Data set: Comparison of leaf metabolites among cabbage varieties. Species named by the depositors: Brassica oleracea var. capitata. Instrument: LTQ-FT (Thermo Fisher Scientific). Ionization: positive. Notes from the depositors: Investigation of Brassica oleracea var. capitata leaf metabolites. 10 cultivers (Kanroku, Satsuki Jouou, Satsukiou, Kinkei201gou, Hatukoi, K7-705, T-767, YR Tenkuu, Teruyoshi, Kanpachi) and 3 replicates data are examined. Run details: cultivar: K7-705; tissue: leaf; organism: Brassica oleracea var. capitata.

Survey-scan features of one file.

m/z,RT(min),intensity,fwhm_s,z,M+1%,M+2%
731.463,48.60,9.9e3,9,-,-,-
742.538,48.63,1.1e4,33,-,-,-
685.466,48.63,9.1e3,13,-,-,-
698.448,48.66,1.5e4,22,-,-,-
608.268,48.66,1.2e4,15,-,-,-
641.271,48.66,1.1e4,19,-,-,-
1139.571,48.66,1.1e4,99,-,-,-
610.296,48.66,1.0e4,29,-,-,-
266.233,48.69,1.9e4,18,-,-,-
249.206,48.69,1.6e4,28,-,-,-
376.051,48.69,9.8e3,41,-,-,-
810.455,48.69,9.0e3,17,-,-,-
1370.949,48.72,1.1e4,20,-,-,-
697.480,48.72,1.1e4,35,-,-,-
686.456,48.72,9.3e3,24,-,-,-
308.000,48.75,3.9e4,7,-,-,-
731.542,48.75,1.0e4,17,-,-,-
825.547,48.79,1.4e4,74,-,-,-
198.185,48.79,8.4e3,11,-,-,-
309.997,48.85,2.7e4,68,-,-,-
1015.797,48.85,1.3e4,35,-,-,-
711.472,48.85,8.9e3,24,-,-,-
833.518,48.85,8.2e3,9,-,-,-
308.000,48.88,3.3e4,18,-,-,-
714.507,48.88,1.5e4,13,-,-,-
1101.614,48.91,1.4e4,30,-,-,-
1140.571,48.91,1.1e4,24,-,-,-
687.467,48.91,1.1e4,38,-,-,-
725.511,48.91,1.1e4,20,-,-,-
810.939,48.91,8.7e3,12,-,-,-
1141.867,48.93,1.2e4,32,-,-,-
537.150,48.97,1.3e4,25,-,-,-
702.537,48.97,7.8e3,56,-,-,-
493.117,49.00,2.5e4,133,-,-,-
811.375,49.00,1.1e4,86,-,-,-
519.139,49.00,1.0e4,39,-,-,-
1117.866,49.00,8.1e3,22,-,-,-
539.617,49.02,1.3e4,27,-,-,-
1137.834,49.02,9.6e3,16,-,-,-
1040.810,49.02,9.0e3,20,-,-,-
266.232,49.05,2.0e4,12,-,-,-
745.502,49.05,1.1e4,35,-,-,-
382.029,49.11,3.2e4,25,-,-,-
495.114,49.11,2.4e4,135,-,-,-
730.539,49.11,1.4e4,41,-,-,-
266.232,49.14,1.8e4,9,-,-,-
804.577,49.14,1.3e4,77,-,-,-
1153.155,49.14,1.0e4,56,-,-,-
1123.795,49.14,9.5e3,36,-,-,-
689.504,49.14,8.0e3,14,-,-,-
378.018,49.17,1.7e4,23,-,-,-
1061.517,49.17,1.3e4,20,-,-,-
723.437,49.17,8.5e3,16,-,-,-
327.271,49.20,2.9e4,45,-,-,-
376.021,49.20,2.2e4,19,-,-,-
377.047,49.20,1.5e4,28,-,-,-
709.496,49.20,9.6e3,30,-,-,-
1218.777,49.26,2.8e4,100,-,-,-
610.212,49.26,9.4e3,32,-,-,-
381.035,49.29,4.3e4,18,-,-,-
713.504,49.29,1.3e4,19,-,-,-
731.543,49.29,1.2e4,9,-,-,-
470.357,49.29,1.1e4,32,-,-,-
327.271,49.32,2.3e4,7,-,-,-
359.750,49.32,1.0e4,10,-,-,-
688.518,49.32,9.8e3,20,-,-,-
249.206,49.32,9.4e3,14,-,-,-
1118.764,49.35,1.6e4,127,-,-,-
1024.785,49.35,1.3e4,33,-,-,-
1139.585,49.35,1.1e4,29,1,95,70
1118.794,49.35,9.1e3,17,1,85,-
702.523,49.35,8.8e3,31,-,-,-
381.035,49.38,4.6e4,29,1,15,-
1083.689,49.38,4.5e4,218,-,-,-
380.022,49.38,2.2e4,250,-,-,-
1219.781,49.38,2.2e4,113,-,-,-
641.271,49.38,1.1e4,24,-,-,-
709.451,49.38,9.9e3,29,-,-,-
382.029,49.40,3.9e4,24,-,-,-
327.271,49.40,1.9e4,27,-,-,-
1152.655,49.40,9.5e3,27,-,-,-
712.488,49.40,8.5e3,53,-,-,-
1123.793,49.40,8.5e3,30,-,-,-
420.259,49.43,5.3e4,7,-,-,-
487.301,49.43,3.6e4,8,-,-,-
441.189,49.43,2.9e4,8,-,-,-
1115.849,49.43,2.0e4,110,-,-,-
266.233,49.43,1.8e4,20,-,-,-
827.441,49.43,1.8e4,7,-,-,-
778.265,49.43,1.2e4,8,-,-,-
596.475,49.43,1.1e4,13,-,-,-
1127.692,49.43,1.0e4,19,-,-,-
715.455,49.43,9.2e3,15,-,-,-
430.371,49.46,9.9e3,31,-,-,-
1321.780,49.46,9.3e3,17,-,-,-
1102.771,49.46,8.4e3,50,-,-,-
810.437,49.48,9.6e3,119,-,-,-
376.051,49.48,8.5e3,40,-,-,-
378.018,49.51,1.5e4,15,-,-,-
644.495,49.51,1.3e4,12,-,-,-
599.410,49.54,1.9e4,39,-,-,-
811.401,49.54,1.7e4,61,-,-,-
782.570,49.54,1.1e4,23,-,-,-
236.182,49.57,2.9e4,24,-,-,-
769.487,49.57,1.9e4,25,-,-,-
1140.862,49.57,1.5e4,72,-,-,-
1184.168,49.57,1.1e4,15,-,-,-
1139.850,49.60,1.2e4,115,-,-,-
764.514,49.60,1.0e4,24,-,-,-
764.492,49.60,9.0e3,34,-,-,-
640.287,49.60,8.9e3,14,-,-,-
747.506,49.63,2.5e4,27,1,52,-
1085.694,49.63,1.5e4,27,-,-,-
269.813,49.63,1.1e4,26,-,-,-
608.268,49.63,1.0e4,12,-,-,-
1063.514,49.63,1.0e4,19,-,-,-
765.495,49.63,8.0e3,12,-,-,-
1125.760,49.63,7.7e3,53,-,-,-
802.560,49.65,3.4e4,307,-,-,-
1102.615,49.65,1.3e4,24,-,-,-
359.753,49.65,1.2e4,12,-,-,-
1140.697,49.65,1.1e4,14,-,-,-
1116.860,49.71,1.4e4,111,-,-,-
826.542,49.71,7.9e3,19,-,-,-
606.306,49.74,3.1e4,10,-,-,-
1114.847,49.74,2.9e4,124,-,-,-
864.259,49.74,2.9e4,8,-,-,-
828.577,49.74,2.1e4,44,-,-,-
818.414,49.74,1.7e4,64,-,-,-
866.255,49.74,1.7e4,14,-,-,-
463.131,49.74,1.3e4,46,-,-,-
685.466,49.74,9.3e3,22,-,-,-
308.001,49.77,3.4e4,43,-,-,-
600.468,49.77,1.4e4,8,-,-,-
1000.787,49.80,1.5e4,35,-,-,-
223.594,49.80,1.2e4,26,-,-,-
731.462,49.80,9.8e3,45,-,-,-
712.466,49.80,8.5e3,46,-,-,-
628.195,49.82,4.8e4,389,1,38,-
824.545,49.82,2.1e4,218,-,-,-
730.539,49.82,1.0e4,12,-,-,-
710.453,49.82,8.2e3,17,-,-,-
378.018,49.85,1.6e4,7,-,-,-
1316.742,49.85,1.3e4,17,-,-,-
1117.864,49.85,9.9e3,25,-,-,-
249.206,49.85,9.6e3,27,-,-,-
215.849,49.85,9.0e3,14,-,-,-
1100.684,49.85,8.4e3,12,-,-,-
702.473,49.85,8.4e3,36,-,-,-
377.037,49.88,1.8e4,29,-,-,-
430.371,49.88,8.6e3,15,-,-,-
555.175,49.88,8.1e3,15,-,-,-
695.465,49.91,1.4e4,26,-,-,-
1371.970,49.91,1.2e4,7,-,-,-
829.580,49.91,1.2e4,23,-,-,-
712.488,49.91,8.8e3,21,-,-,-
378.049,49.94,1.0e4,49,-,-,-
556.442,49.97,2.3e4,10,-,-,-
699.496,49.97,1.1e4,28,-,-,-
1024.785,49.97,1.1e4,19,-,-,-
826.560,49.99,2.5e4,158,-,-,-
615.405,49.99,2.1e4,25,1,51,-
378.018,49.99,1.7e4,14,-,-,-
266.232,49.99,1.4e4,11,-,-,-
1063.512,49.99,1.2e4,38,-,-,-
223.597,49.99,9.7e3,19,-,-,-
599.503,50.05,1.6e4,31,-,-,-
630.192,50.05,1.2e4,55,-,-,-
811.377,50.08,9.5e3,48,-,-,-
1101.769,50.11,1.4e4,282,1,56,-
377.046,50.11,1.3e4,36,-,-,-
726.473,50.11,9.1e3,50,-,-,-
470.357,50.14,1.0e4,50,-,-,-
381.035,50.17,4.6e4,25,-,-,-
308.000,50.17,3.6e4,32,-,-,-
512.416,50.17,3.1e4,13,-,-,-
1417.037,50.17,1.6e4,30,-,-,-
309.997,50.21,3.0e4,41,-,-,-
266.232,50.21,1.3e4,11,-,-,-
1420.053,50.21,1.1e4,18,-,-,-
376.021,50.24,2.3e4,59,-,-,-
1176.697,50.24,1.5e4,38,-,-,-
733.597,50.24,1.2e4,30,-,-,-
1119.768,50.24,9.8e3,44,-,-,-
1442.041,50.27,1.6e4,11,1,89,-
1320.773,50.30,1.7e4,41,-,-,-
1419.051,50.30,1.3e4,11,-,-,-
1114.730,50.30,8.1e3,20,-,-,-
1464.122,50.33,1.6e4,22,-,-,-
754.546,50.33,1.2e4,13,-,-,-
1118.794,50.33,1.1e4,17,-,-,-
1102.770,50.33,9.2e3,40,-,-,-
377.036,50.36,1.9e4,9,-,-,-
1441.036,50.36,1.8e4,30,-,-,-
1340.837,50.36,1.5e4,18,1,92,-
707.433,50.36,1.1e4,31,-,-,-
1120.656,50.36,7.8e3,40,-,-,-
468.390,50.39,2.1e4,15,-,-,-
803.563,50.39,1.4e4,26,-,-,-
610.260,50.39,1.1e4,55,-,-,-
